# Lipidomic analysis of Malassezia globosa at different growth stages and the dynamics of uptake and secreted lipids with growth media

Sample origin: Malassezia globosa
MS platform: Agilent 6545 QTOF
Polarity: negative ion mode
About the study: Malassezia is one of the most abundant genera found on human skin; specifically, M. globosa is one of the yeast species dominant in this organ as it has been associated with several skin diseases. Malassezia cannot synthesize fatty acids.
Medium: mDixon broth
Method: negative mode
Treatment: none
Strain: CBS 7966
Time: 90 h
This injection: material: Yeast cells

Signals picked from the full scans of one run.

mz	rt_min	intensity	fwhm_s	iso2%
109.041	4.77	1.4e3	5	-
965.921	4.77	8.9e2	4	-
104.998	4.78	9.2e2	8	-
155.874	4.81	1.2e3	3	-
311.296	4.81	9.0e2	5	-
113.003	4.85	9.3e2	18	-
249.021	4.86	1.6e3	2	-
106.041	4.86	8.8e2	15	-
103.001	4.87	1.0e3	4	-
132.014	4.88	1.8e3	4	-
339.328	4.91	9.9e2	3	-
339.202	4.94	2.0e3	2	-
177.016	4.97	1.3e3	2	-
121.041	5.01	9.2e2	3	-
129.021	5.04	1.4e3	3	-
155.874	5.04	1.2e3	11	-
781.563	5.04	9.0e2	5	-
293.179	5.05	9.5e2	7	-
232.013	5.06	1.2e3	4	-
247.026	5.06	1.4e3	2	-
297.245	5.08	9.9e2	5	-
255.234	5.09	1.2e3	6	-
465.309	5.09	9.5e2	4	-
160.009	5.09	9.3e2	4	-
187.004	5.12	1.4e3	3	-
182.989	5.12	1.4e3	6	-
180.923	5.13	8.6e2	4	-
182.920	5.15	9.7e2	2	-
104.021	5.16	9.7e2	4	-
178.018	5.18	1.1e3	2	-
103.002	5.18	1.3e3	3	-
173.027	5.19	8.7e2	2	-
201.023	5.21	1.4e3	8	-
221.800	5.21	1.2e3	7	-
217.036	5.22	9.3e2	6	-
233.009	5.24	1.3e3	6	-
109.041	5.24	1.2e3	4	-
797.560	5.27	1.5e3	4	-
221.024	5.27	1.1e3	3	-
218.032	5.28	1.9e3	3	-
107.025	5.29	1.3e3	6	-
301.218	5.29	1.9e3	4	-
223.798	5.34	1.6e3	7	-
105.017	5.34	1.4e3	1	-
230.014	5.37	8.8e2	7	-
161.004	5.42	9.3e2	5	-
782.566	5.42	9.2e2	3	-
246.027	5.43	1.4e3	5	-
781.564	5.43	8.9e2	4	-
175.022	5.43	1.5e3	12	-
176.020	5.44	1.2e3	2	-
284.270	5.45	1.1e3	5	-
264.968	5.46	1.1e3	4	-
233.009	5.47	1.6e3	6	-
187.004	5.47	1.3e3	6	-
107.025	5.48	1.2e3	5	-
174.007	5.49	1.5e3	3	-
104.021	5.49	9.2e2	4	-
116.026	5.56	1.2e3	4	-
220.028	5.57	1.4e3	7	-
130.041	5.58	9.1e2	8	-
147.009	5.62	1.0e3	8	-
191.014	5.62	9.6e2	3	-
219.029	5.62	1.3e3	10	-
203.035	5.62	1.0e3	1	-
149.004	5.63	1.3e3	2	-
173.028	5.64	1.1e3	2	-
245.030	5.64	8.9e2	11	-
187.003	5.65	1.3e3	3	-
148.008	5.67	9.6e2	3	-
114.936	5.67	9.5e2	8	-
191.017	5.68	1.1e3	11	-
109.041	5.72	1.3e3	2	-
134.036	5.72	9.1e2	2	-
247.025	5.73	1.5e3	7	-
176.020	5.75	1.4e3	1	-
206.015	5.75	8.9e2	2	-
227.202	5.77	1.5e3	3	-
223.797	5.78	1.2e3	2	-
284.268	5.80	1.3e3	2	-
255.234	5.80	8.6e2	7	-
174.828	5.82	1.8e3	7	-
104.997	5.83	1.3e3	2	-
293.180	5.88	1.1e3	4	-
247.022	5.89	1.3e3	2	-
221.024	5.90	1.4e3	4	-
230.013	5.92	1.0e3	2	-
132.021	5.92	8.9e2	2	-
340.287	5.93	2.0e3	5	-
264.967	5.96	1.1e3	3	-
219.029	5.99	1.4e3	7	-
116.025	5.99	1.2e3	4	-
247.027	6.00	9.1e2	3	-
161.004	6.02	9.4e2	3	-
167.836	6.03	1.7e3	4	-
104.021	6.03	1.0e3	4	-
174.024	6.04	1.2e3	8	-
105.017	6.05	1.3e3	5	-
217.034	6.06	8.6e2	3	-
234.027	6.07	1.0e3	2	-
